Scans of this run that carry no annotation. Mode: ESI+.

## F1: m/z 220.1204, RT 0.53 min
220.1207 (1000) 210.8924 (48) 203.1112 (51) 202.1089 (154) 184.1011 (126) 175.0902 (59) 142.0918 (72) 132.1055 (118) 124.0803 (134) 123.0026 (47) 116.0399 (75) 103.0887 (41) 98.0304 (104) 90.0598 (463) 87.0872 (47) 86.1013 (48) 86.0913 (52) 85.0711 (95)

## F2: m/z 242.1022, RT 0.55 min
242.1039 (1000) 232.0161 (65) 225.1265 (65) 224.0523 (44) 221.0385 (49) 219.0858 (49) 215.0250 (53) 202.1126 (53) 185.0125 (46) 184.0997 (53) 170.9312 (53) 168.0483 (67) 142.0061 (69) 133.0944 (65) 115.0846 (42) 110.0724 (113) 84.0873 (69) 80.0527 (53)

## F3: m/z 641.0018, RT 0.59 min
640.9949 (1000) 602.0291 (779) 582.0318 (246) 562.0083 (303) 540.0055 (279) 538.0204 (254) 491.9698 (205) 482.6726 (238) 467.0172 (271) 456.1647 (271) 443.0020 (213) 408.0692 (238) 310.9355 (344) 285.1637 (229) 266.9273 (320) 204.9687 (221) 183.9578 (271) 177.0128 (229)

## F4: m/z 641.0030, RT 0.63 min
641.0040 (1000) 602.0259 (632) 557.9500 (187) 543.6917 (194) 482.9835 (200) 468.7831 (181) 441.9645 (194) 406.0714 (174) 315.8723 (148) 300.0781 (252) 296.9308 (181) 250.9410 (161) 247.0461 (161) 246.9248 (181) 197.0538 (155) 185.9555 (161) 123.0575 (161) 118.9604 (181)

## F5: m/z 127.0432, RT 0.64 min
127.0433 (1000) 102.9770 (118) 99.0055 (75) 97.9999 (83) 85.9571 (80) 85.0663 (68) 84.9652 (471) 82.0717 (45)

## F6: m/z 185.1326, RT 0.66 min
185.1329 (802) 181.9566 (60) 179.9576 (93) 166.0606 (93) 163.9376 (118) 162.0104 (85) 161.9728 (80) 160.9718 (148) 149.9476 (69) 146.9659 (66) 143.9990 (85) 143.1273 (146) 140.0752 (69) 130.0382 (60) 126.0960 (1000) 126.0450 (135) 125.1135 (159) 118.9458 (66)

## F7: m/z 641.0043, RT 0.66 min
641.0029 (1000) 603.0286 (136) 602.0314 (653) 590.0346 (193) 582.0155 (551) 568.1528 (136) 549.5834 (216) 535.6164 (227) 529.9308 (131) 505.8949 (125) 501.9872 (142) 500.8362 (165) 500.0051 (119) 274.9319 (131) 272.0648 (131) 265.0380 (136) 183.9559 (131) 164.9234 (131)

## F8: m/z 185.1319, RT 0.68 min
185.1318 (547) 175.1229 (62) 169.9916 (79) 167.1210 (62) 166.0516 (42) 143.9966 (44) 143.1213 (196) 137.0556 (64) 131.1211 (51) 127.0487 (73) 126.0949 (1000) 125.1122 (274) 114.0942 (46) 113.9515 (42) 112.0335 (71) 100.0825 (55)

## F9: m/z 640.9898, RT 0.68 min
640.9975 (1000) 632.4931 (170) 621.2990 (189) 603.0248 (296) 602.0192 (377) 595.0869 (170) 582.0171 (214) 577.1401 (176) 540.0120 (396) 538.0143 (189) 413.9802 (233) 304.9487 (157) 285.9602 (201) 270.9328 (264) 228.9874 (164) 212.9129 (164) 172.9871 (239) 161.0142 (208)

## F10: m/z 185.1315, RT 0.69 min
185.1305 (689) 181.9477 (78) 178.9957 (44) 154.9737 (64) 153.0598 (64) 143.9632 (54) 143.1236 (211) 135.9469 (47) 127.1013 (49) 126.0948 (1000) 125.9871 (59) 118.9472 (56) 114.0988 (51) 100.0790 (96) 97.9713 (44) 97.0328 (42) 84.9678 (61) 79.9053 (115)

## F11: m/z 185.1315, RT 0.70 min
185.1310 (1000) 181.9504 (105) 173.0710 (46) 167.1252 (81) 167.0651 (59) 163.9712 (47) 162.0400 (69) 145.1388 (86) 144.1198 (59) 143.9671 (44) 143.1243 (125) 127.0982 (128) 127.0393 (64) 126.0963 (876) 126.0598 (54) 125.1117 (259) 98.0649 (51) 86.0993 (51)

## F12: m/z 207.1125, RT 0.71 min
207.1123 (1000) 201.9307 (29) 197.0151 (38) 185.9689 (38) 185.0231 (45) 184.9729 (54) 183.9872 (36) 164.9760 (31) 162.0148 (36) 153.0522 (33) 149.0143 (34) 144.0487 (33) 121.0706 (38) 105.0348 (38) 84.9662 (103) 75.0625 (36)

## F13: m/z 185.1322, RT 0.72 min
185.1313 (1000) 181.9507 (115) 172.9689 (62) 163.9671 (42) 163.0116 (46) 145.1432 (54) 143.1253 (77) 143.0722 (40) 132.9902 (51) 128.1085 (62) 126.0957 (783) 125.1136 (145) 118.9468 (88) 117.9843 (40) 114.0966 (71) 111.0451 (58) 102.9729 (63) 84.9662 (58)

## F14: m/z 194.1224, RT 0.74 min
194.1203 (1000) 184.9938 (61) 177.0533 (64) 177.0144 (87) 176.1161 (61) 170.9772 (77) 170.9598 (54) 165.9804 (87) 161.0975 (80) 161.0609 (58) 150.0623 (112) 143.0169 (125) 135.0485 (372) 121.0318 (93) 120.0486 (234) 118.9421 (83) 113.0224 (122) 104.0033 (83)

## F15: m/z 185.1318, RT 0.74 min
185.1306 (794) 183.0762 (47) 181.9526 (70) 179.0317 (49) 163.9397 (80) 161.0686 (58) 145.1353 (121) 143.1201 (158) 141.9647 (47) 135.9515 (70) 131.1263 (53) 126.0957 (1000) 125.9929 (53) 125.1127 (169) 121.0218 (53) 103.1249 (45) 100.0803 (101) 93.0206 (58)

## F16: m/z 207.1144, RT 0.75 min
207.1140 (1000) 171.0241 (64) 165.1193 (43) 160.0715 (45) 153.0353 (45) 84.9623 (58)

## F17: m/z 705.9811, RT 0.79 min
705.9766 (564) 670.9077 (93) 665.9477 (84) 645.0184 (288) 644.0097 (1000) 614.8723 (78) 610.4124 (78) 603.0112 (123) 602.0300 (207) 596.0413 (96) 576.8405 (87) 533.0977 (90) 492.1086 (84) 489.1695 (102) 428.9508 (114) 410.8982 (87) 311.0994 (78) 84.9662 (99)

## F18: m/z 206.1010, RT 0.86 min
189.0762 (96) 188.0727 (1000) 170.0644 (61) 159.0957 (107) 146.0643 (386) 144.0836 (269) 132.0845 (49) 118.0701 (158)

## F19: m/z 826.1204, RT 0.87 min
623.0284 (267) 622.0312 (1000) 539.9975 (77) 205.1014 (289) 204.9601 (43) 188.0736 (219) 144.0822 (83)

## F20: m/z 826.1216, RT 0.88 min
623.0287 (131) 622.0278 (1000) 413.9751 (41) 331.9540 (54) 245.9371 (42) 205.1010 (334) 188.0729 (161)

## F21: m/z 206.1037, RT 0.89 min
189.0771 (120) 188.0737 (1000) 159.0952 (75) 146.0639 (472) 144.0855 (151) 143.0773 (100) 132.0860 (43) 118.0687 (102)

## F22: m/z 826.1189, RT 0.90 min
623.0292 (151) 622.0293 (1000) 540.0072 (70) 206.1006 (44) 205.1004 (337) 188.0735 (201)

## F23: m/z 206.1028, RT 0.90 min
189.0773 (117) 188.0738 (1000) 170.0619 (42) 159.0950 (106) 146.0649 (353) 144.0854 (108) 143.0780 (42) 132.0842 (78) 118.0690 (98)

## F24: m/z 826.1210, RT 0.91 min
623.0372 (209) 622.0278 (1000) 539.9954 (42) 206.1022 (58) 205.0980 (275) 189.0789 (50) 188.0726 (182)

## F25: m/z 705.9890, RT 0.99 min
705.9867 (423) 645.0117 (109) 644.0093 (1000) 643.9443 (102) 642.9941 (62) 602.0225 (233) 579.9205 (65) 431.4607 (74) 413.1690 (72) 401.1226 (60) 400.0654 (62) 393.9729 (74) 390.8733 (62) 383.4437 (60) 295.9218 (65) 287.0543 (72) 269.0004 (69) 149.0449 (65)

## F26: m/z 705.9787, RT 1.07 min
705.9779 (348) 690.7603 (43) 645.0148 (142) 644.0113 (1000) 643.9092 (64) 602.0182 (118) 582.0248 (64) 392.0240 (50)

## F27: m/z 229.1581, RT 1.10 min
229.1582 (502) 204.9590 (56) 163.9385 (58) 117.0787 (79) 116.0747 (1000) 98.9843 (52) 87.1040 (42) 86.1014 (327) 74.9350 (42)

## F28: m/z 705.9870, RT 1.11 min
705.9817 (469) 694.2701 (102) 677.9595 (82) 665.9600 (148) 646.0269 (144) 645.0145 (216) 644.0098 (1000) 622.0178 (79) 603.4532 (82) 602.0336 (128) 561.0648 (82) 533.9380 (98) 446.8512 (111) 422.9134 (82) 396.9449 (75) 352.8633 (79) 316.0115 (144) 83.0637 (108)

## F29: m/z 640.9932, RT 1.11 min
641.0020 (1000) 617.9653 (104) 602.0149 (152) 582.0180 (112) 564.7920 (126) 563.0450 (89) 562.0051 (230) 511.6249 (115) 477.9957 (149) 475.0318 (115) 400.0419 (112) 348.9320 (112) 328.8548 (97) 246.9303 (126) 241.1340 (93) 232.9265 (138) 227.9328 (112) 147.0665 (104)

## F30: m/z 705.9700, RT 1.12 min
705.9719 (636) 645.0140 (327) 644.0133 (1000) 643.9156 (107) 622.4038 (79) 622.0272 (84) 603.0267 (125) 602.0221 (260) 592.7271 (77) 546.7745 (65) 538.1359 (63) 443.3157 (72) 417.9557 (67) 399.0943 (70) 380.9525 (81) 332.9648 (67) 299.0303 (77) 246.9232 (70)

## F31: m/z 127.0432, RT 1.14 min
127.0447 (1000) 102.9753 (339) 102.9527 (70) 99.0052 (46) 86.9591 (49) 84.9662 (750)

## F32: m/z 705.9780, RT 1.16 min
705.9796 (294) 704.2850 (56) 645.0189 (93) 644.0096 (1000) 643.9329 (108) 622.0407 (87) 602.0317 (82) 596.4325 (46) 541.9691 (43) 489.9928 (45) 443.0466 (89) 417.9189 (45) 404.8237 (67) 367.9184 (45) 254.9230 (43) 247.9353 (50) 181.9619 (41) 84.9683 (78)

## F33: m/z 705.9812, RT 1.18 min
705.9712 (744) 646.0041 (86) 645.0486 (97) 645.0005 (106) 644.0126 (1000) 643.9205 (142) 637.9755 (109) 635.8812 (67) 626.9371 (67) 602.0197 (253) 582.0296 (109) 529.8851 (72) 393.9794 (142) 372.9512 (75) 361.0981 (136) 284.1429 (84) 267.8693 (89) 247.9429 (72)

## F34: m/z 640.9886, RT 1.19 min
603.0188 (354) 602.0193 (1000) 601.9417 (377) 582.0200 (208) 533.7509 (262) 520.0493 (231) 511.3033 (223) 480.9893 (192) 459.9810 (200) 457.9906 (254) 401.2710 (223) 393.9739 (269) 355.9453 (200) 354.4367 (200) 280.9891 (246) 275.9365 (185) 206.9774 (192) 160.9585 (200)

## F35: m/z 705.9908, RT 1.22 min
705.9815 (410) 660.6835 (79) 645.0088 (193) 644.0135 (1000) 643.7162 (58) 622.0162 (161) 602.0245 (217) 514.8599 (75) 455.9960 (84) 431.0825 (84) 427.4077 (79) 409.3094 (72) 408.8525 (56) 406.0188 (56) 373.0545 (75) 189.0579 (56) 132.0478 (63) 89.1114 (58)

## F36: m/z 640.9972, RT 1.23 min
641.0032 (1000) 602.0134 (377) 594.2527 (46) 582.0205 (75) 572.3941 (48) 523.6912 (40) 499.9744 (66) 480.0025 (43) 349.0006 (46) 333.0203 (45) 325.0037 (54) 302.1243 (46) 290.9207 (43) 255.7482 (48) 212.9130 (51) 204.9765 (48) 190.9883 (43) 190.9673 (43)

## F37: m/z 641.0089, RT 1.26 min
640.9993 (958) 637.9628 (165) 622.0251 (207) 603.0221 (186) 602.0196 (1000) 582.0283 (181) 562.0121 (192) 542.0209 (154) 506.0547 (149) 501.8844 (133) 456.1230 (138) 428.4120 (149) 409.9810 (149) 393.9805 (186) 300.8863 (144) 254.9261 (149) 229.9352 (133) 147.9589 (213)

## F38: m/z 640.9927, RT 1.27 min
637.9833 (134) 622.0250 (186) 602.0267 (1000) 601.9813 (211) 594.9398 (144) 582.0346 (170) 567.7374 (160) 542.0040 (206) 518.0085 (227) 493.4756 (217) 471.9774 (134) 415.9837 (227) 402.7861 (155) 384.9804 (139) 317.9609 (155) 272.0616 (129) 260.9470 (129) 212.9203 (253)

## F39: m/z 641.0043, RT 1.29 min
641.0098 (1000) 615.8776 (55) 603.0020 (89) 602.0244 (275) 582.0182 (259) 539.0089 (53) 533.1389 (67) 518.0086 (71) 497.7243 (65) 475.9973 (53) 394.0037 (71) 389.9101 (51) 353.9560 (73) 322.9189 (59) 314.0034 (89) 309.9556 (75) 248.9252 (75) 185.9485 (57)

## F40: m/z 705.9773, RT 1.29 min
705.9836 (601) 649.3940 (52) 645.0019 (76) 644.0177 (1000) 643.9280 (68) 641.0122 (159) 602.0187 (78) 599.2755 (81) 517.9496 (66) 488.9490 (50) 397.1169 (48) 391.9837 (52) 385.4229 (48) 339.9650 (58) 303.0435 (56) 289.9437 (58) 89.1136 (54) 83.0647 (109)

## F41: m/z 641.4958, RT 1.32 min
617.9505 (138) 611.0621 (153) 602.0219 (1000) 586.6656 (128) 582.0038 (158) 563.0153 (212) 562.0242 (138) 520.0010 (168) 481.4966 (143) 479.0750 (172) 435.8877 (153) 391.3552 (138) 336.9676 (138) 322.7239 (153) 314.9119 (123) 289.9592 (148) 161.0102 (153) 156.0692 (153)

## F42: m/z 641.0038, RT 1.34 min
641.0078 (624) 637.9608 (120) 622.0253 (139) 603.0115 (131) 602.0193 (1000) 581.9770 (135) 555.9087 (117) 414.8765 (106) 311.9548 (106) 309.9550 (109) 289.0038 (117) 253.9191 (139) 252.9460 (120) 245.9446 (120) 231.1842 (102) 228.9167 (120) 182.9740 (117) 163.0004 (124)

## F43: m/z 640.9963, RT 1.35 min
641.0056 (1000) 622.0338 (238) 618.0204 (106) 602.0185 (562) 601.9394 (122) 582.0180 (191) 562.0025 (234) 551.1808 (75) 543.8732 (100) 542.0252 (112) 459.3960 (100) 353.9572 (91) 346.9171 (78) 328.8977 (81) 263.9386 (72) 248.9098 (94) 247.9702 (94) 125.9966 (147)

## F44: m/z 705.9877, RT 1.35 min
705.9813 (242) 668.0034 (56) 648.7925 (46) 645.0249 (172) 644.0125 (1000) 624.3833 (43) 622.0192 (45) 603.0370 (61) 602.0262 (145) 600.9456 (43) 560.3570 (73) 541.0013 (65) 490.9724 (59) 481.5436 (43) 473.3635 (45) 373.9646 (48) 287.0707 (51) 201.9851 (53)

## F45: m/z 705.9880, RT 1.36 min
705.9803 (361) 667.0206 (57) 645.0228 (122) 644.0108 (1000) 643.9549 (85) 628.4985 (47) 602.0212 (160) 588.9479 (61) 582.0072 (59) 581.2449 (49) 570.4225 (47) 560.5616 (54) 489.9657 (56) 422.2549 (47) 333.0063 (50) 332.9618 (45) 288.9306 (56) 191.0194 (45)

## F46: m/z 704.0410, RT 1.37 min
647.8475 (42) 646.0288 (84) 645.0236 (231) 644.0103 (1000) 641.2332 (46) 640.9844 (50) 622.0634 (42) 622.0173 (116) 602.0380 (147) 540.0056 (77) 520.4084 (48) 415.9738 (45) 331.9496 (52) 228.9232 (45) 163.9526 (54)

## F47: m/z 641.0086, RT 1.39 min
641.0048 (1000) 637.9734 (68) 637.9445 (76) 622.0458 (84) 603.0532 (96) 602.0194 (668) 582.0144 (261) 578.0443 (71) 565.4265 (78) 561.9909 (71) 539.9938 (66) 518.0102 (96) 499.9985 (124) 449.1952 (71) 414.9648 (86) 368.8707 (86) 351.9562 (124) 286.9312 (71)

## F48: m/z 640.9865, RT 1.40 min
603.0146 (264) 602.0190 (1000) 601.9811 (356) 601.3821 (130) 574.9668 (190) 540.0174 (125) 477.9873 (213) 458.8444 (130) 344.7715 (176) 313.2018 (134) 303.0824 (162) 283.9290 (125) 246.9137 (162) 235.9656 (148) 186.9722 (120) 185.9644 (231) 177.0305 (143) 168.0107 (134)

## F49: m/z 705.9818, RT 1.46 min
705.9889 (781) 645.0250 (96) 644.9894 (80) 644.0139 (1000) 623.0353 (85) 622.0092 (64) 602.8801 (69) 602.0206 (83) 601.9525 (75) 582.0188 (123) 517.9937 (67) 517.3281 (72) 485.0395 (75) 468.8856 (80) 431.9824 (69) 417.9922 (67) 322.0045 (80) 298.9897 (80)

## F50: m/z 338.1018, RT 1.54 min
331.2209 (1000) 319.1253 (361) 315.0351 (344) 311.1430 (426) 300.0421 (524) 282.0359 (508) 277.2566 (361) 276.0324 (508) 273.1760 (492) 269.0900 (262) 251.9892 (328) 251.0823 (295) 224.9970 (459) 215.0501 (426) 192.0349 (393) 186.1309 (459) 122.0301 (262)

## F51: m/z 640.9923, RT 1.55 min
602.0204 (1000) 601.9608 (235) 595.0557 (177) 582.0137 (243) 578.0914 (206) 521.4061 (191) 435.2173 (257) 406.4835 (221) 382.1792 (265) 369.2264 (191) 332.9879 (206) 328.8180 (243) 297.0778 (184) 265.0450 (177) 263.1212 (184) 254.9290 (250) 239.1221 (316) 185.9886 (191)

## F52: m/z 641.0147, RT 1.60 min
641.0081 (1000) 634.3887 (98) 622.0516 (174) 619.9246 (134) 613.8916 (70) 610.8583 (78) 602.0275 (541) 597.9813 (81) 597.9455 (73) 558.9408 (95) 540.0078 (87) 538.0157 (70) 521.9987 (123) 518.0131 (249) 454.0048 (115) 403.8245 (70) 371.9688 (84) 246.9182 (67)

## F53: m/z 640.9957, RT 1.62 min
622.2273 (135) 602.0239 (1000) 601.9355 (152) 598.9784 (122) 576.2732 (110) 562.0054 (232) 538.4314 (186) 535.1643 (127) 520.0222 (135) 471.7342 (131) 425.7234 (110) 373.9786 (190) 331.8970 (139) 326.1502 (122) 311.9549 (177) 280.1636 (127) 279.9829 (131) 250.9142 (105)

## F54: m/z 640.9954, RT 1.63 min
641.0050 (997) 637.9725 (165) 603.0228 (114) 602.0272 (1000) 599.9476 (86) 582.0244 (200) 574.7899 (83) 562.0328 (98) 538.0118 (86) 495.1555 (105) 416.9718 (124) 408.8429 (79) 374.9706 (105) 337.1582 (92) 311.9467 (229) 266.9408 (86) 212.9200 (83) 185.9541 (83)

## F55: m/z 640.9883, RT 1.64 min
637.9708 (138) 622.0381 (182) 618.1522 (123) 603.0289 (190) 602.0216 (1000) 598.5753 (111) 582.0144 (170) 577.9615 (111) 576.7169 (115) 536.6642 (166) 516.8507 (138) 506.9468 (111) 457.9949 (107) 421.9800 (119) 394.9153 (126) 364.9452 (130) 306.9268 (134) 268.9934 (119)

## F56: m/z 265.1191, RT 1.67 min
265.1154 (533) 251.0128 (81) 247.1706 (99) 221.1715 (105) 218.0441 (90) 205.0022 (84) 190.9374 (96) 181.0160 (93) 147.0842 (108) 136.0835 (105) 131.0575 (136) 130.0540 (1000) 129.0714 (207) 120.0817 (173) 116.9415 (77) 91.0607 (238) 85.0455 (81) 84.0530 (99)

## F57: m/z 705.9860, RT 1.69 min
705.9768 (340) 704.0304 (75) 661.0556 (72) 645.9111 (72) 645.0174 (111) 644.0116 (1000) 643.9374 (103) 641.0125 (80) 617.4453 (72) 606.4898 (106) 602.0332 (222) 591.1331 (77) 572.4142 (90) 475.9927 (80) 455.9719 (80) 393.0081 (72) 390.7505 (72) 336.9475 (75)

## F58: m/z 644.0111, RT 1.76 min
644.0097 (1000) 641.9877 (27) 641.4998 (56) 641.0071 (201) 637.9773 (15) 617.9689 (26) 603.0064 (18) 602.0275 (115) 598.9348 (15) 582.0146 (17) 521.9934 (16) 518.0040 (49) 499.5855 (14) 385.7265 (15) 293.2091 (19) 252.0503 (16) 251.9253 (15) 248.9775 (21)

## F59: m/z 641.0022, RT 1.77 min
641.0067 (1000) 602.0240 (738) 582.0048 (137) 579.1304 (71) 562.0048 (81) 517.9933 (88) 479.9751 (83) 453.7809 (76) 399.4208 (76) 393.9809 (93) 311.9546 (71) 310.9948 (74) 290.9300 (66) 269.9406 (69) 248.9831 (88) 247.9369 (96) 244.9354 (108) 125.9745 (69)

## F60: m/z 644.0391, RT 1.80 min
641.5137 (368) 641.0045 (832) 640.9155 (126) 637.9709 (233) 630.9905 (130) 602.0224 (1000) 582.0099 (163) 529.9790 (126) 518.0085 (126) 455.9906 (181) 351.9544 (154) 336.9532 (158) 297.9956 (140) 292.9215 (140) 288.9337 (121) 287.9541 (149) 274.0943 (121) 183.9538 (130)

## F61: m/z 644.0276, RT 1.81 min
641.9918 (270) 641.5157 (444) 641.0006 (1000) 640.7797 (264) 602.0226 (882) 601.6664 (208) 582.0221 (444) 572.0673 (213) 401.1608 (230) 381.3890 (180) 376.9695 (174) 368.0332 (202) 340.1050 (174) 309.9595 (191) 294.0648 (191) 289.9541 (180) 197.1402 (180) 146.9981 (197)

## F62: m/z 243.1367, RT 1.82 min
243.1337 (208) 226.1064 (167) 224.8844 (44) 207.0532 (97) 173.0197 (48) 169.9417 (50) 161.0089 (65) 156.0191 (42) 147.0795 (200) 131.0579 (81) 130.0541 (1000) 129.0667 (107) 114.9746 (52) 114.0970 (220) 101.0739 (44) 98.0739 (58) 97.0683 (99) 84.0516 (85)

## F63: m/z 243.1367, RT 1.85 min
243.1373 (181) 226.1078 (130) 225.1269 (61) 147.0797 (263) 131.0578 (69) 130.0541 (1000) 129.0705 (235) 114.0963 (98) 101.0759 (66) 97.0709 (67) 84.0508 (100)

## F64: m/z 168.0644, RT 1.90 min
162.0224 (90) 154.0634 (93) 153.0417 (84) 145.0602 (110) 145.0013 (75) 144.0008 (319) 139.9894 (137) 136.0602 (96) 133.0303 (119) 127.9817 (102) 127.0509 (69) 125.9923 (146) 121.0754 (78) 120.9827 (48) 116.0010 (66) 102.9759 (143) 88.0310 (110) 84.9647 (1000)

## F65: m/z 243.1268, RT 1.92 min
243.1301 (116) 234.9394 (44) 226.1019 (55) 215.0240 (49) 203.0562 (46) 175.0314 (46) 148.0786 (52) 148.0631 (64) 147.0815 (329) 144.9971 (50) 131.0600 (42) 130.0547 (1000) 129.0699 (151) 114.0930 (86) 101.0762 (116) 97.0700 (78) 84.0497 (225) 81.0722 (41)

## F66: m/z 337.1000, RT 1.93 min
335.1394 (492) 321.0852 (356) 317.1560 (729) 315.0710 (407) 303.2491 (407) 277.0247 (441) 256.9496 (441) 252.7845 (627) 242.8676 (407) 230.0702 (407) 227.1393 (542) 204.9357 (407) 174.9436 (508) 146.0872 (492) 131.0937 (508) 124.9955 (339) 114.1001 (508) 86.1025 (1000)

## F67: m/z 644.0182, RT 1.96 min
644.0109 (1000) 641.0058 (203) 637.9843 (35) 603.0234 (32) 602.0228 (168) 562.0129 (44) 554.9527 (30) 552.7982 (33) 540.0119 (37) 538.0184 (34) 526.7264 (35) 517.9943 (50) 507.4152 (29) 436.0107 (45) 346.9163 (29) 335.0889 (31) 319.7985 (35) 313.3375 (27)

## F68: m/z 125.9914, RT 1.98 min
120.9822 (92) 102.9745 (239) 84.9655 (1000) 81.0392 (77) 80.0549 (47)

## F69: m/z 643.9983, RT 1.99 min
642.0068 (199) 641.5104 (260) 641.0004 (1000) 637.9718 (114) 611.9937 (110) 603.0312 (189) 602.0255 (509) 597.9492 (135) 582.0099 (445) 562.0317 (125) 519.0071 (110) 497.0548 (135) 493.0627 (153) 475.0669 (125) 367.1412 (128) 299.2827 (114) 258.9836 (107) 244.9189 (132)

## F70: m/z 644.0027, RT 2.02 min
644.0102 (1000) 642.2362 (21) 642.0103 (20) 641.4998 (42) 641.1367 (27) 641.0070 (238) 640.8447 (17) 622.0118 (16) 603.0466 (16) 603.0101 (24) 602.0276 (134) 534.2456 (16) 522.0008 (14) 520.0108 (18) 489.5353 (23) 460.5177 (15) 187.9592 (16) 173.0502 (14)

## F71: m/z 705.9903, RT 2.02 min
705.9816 (295) 646.0190 (52) 645.0118 (147) 644.0117 (1000) 643.9355 (62) 642.9103 (54) 621.9993 (91) 605.1317 (45) 602.7983 (65) 602.0182 (181) 582.0098 (88) 548.1454 (63) 535.8828 (47) 517.1003 (54) 396.0606 (73) 274.0879 (56) 229.9226 (45) 106.9083 (48)

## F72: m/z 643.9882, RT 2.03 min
642.0123 (120) 641.5066 (332) 641.0074 (1000) 602.0255 (363) 601.9686 (65) 595.9711 (61) 582.0148 (68) 562.0130 (88) 527.2087 (74) 484.2264 (63) 446.8799 (77) 432.9716 (61) 393.9785 (135) 321.2046 (68) 298.8885 (61) 252.7855 (86) 249.9403 (68) 202.9750 (79)

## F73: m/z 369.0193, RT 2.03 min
358.0087 (917) 355.9722 (717) 349.0094 (917) 328.7112 (584) 317.9600 (567) 310.9270 (483) 297.9955 (800) 297.1629 (617) 285.9547 (517) 282.9028 (633) 276.9883 (1000) 247.9339 (633) 246.9355 (533) 232.9677 (684) 187.1269 (500) 158.1476 (584) 109.0980 (533) 81.0784 (617)

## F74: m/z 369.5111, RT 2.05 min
361.2268 (410) 358.0124 (1000) 355.9453 (398) 349.0050 (554) 338.9994 (458) 338.0023 (422) 322.0498 (458) 319.9936 (434) 308.9992 (361) 307.0045 (470) 297.9880 (530) 297.6757 (518) 254.9158 (494) 245.9401 (650) 228.0086 (385) 210.9588 (446) 170.0352 (361) 83.0913 (422)

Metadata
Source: Homo sapiens
MS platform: impact
Study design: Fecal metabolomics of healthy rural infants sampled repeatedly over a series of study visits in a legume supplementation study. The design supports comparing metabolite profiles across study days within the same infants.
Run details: clinical group: healthy; extract: ethanol-water (9:1); method: C18 reverse phase, ESI positive, Maxis Impact HD; time: day 18; material: feces
Dataset: Malawi Legume Study
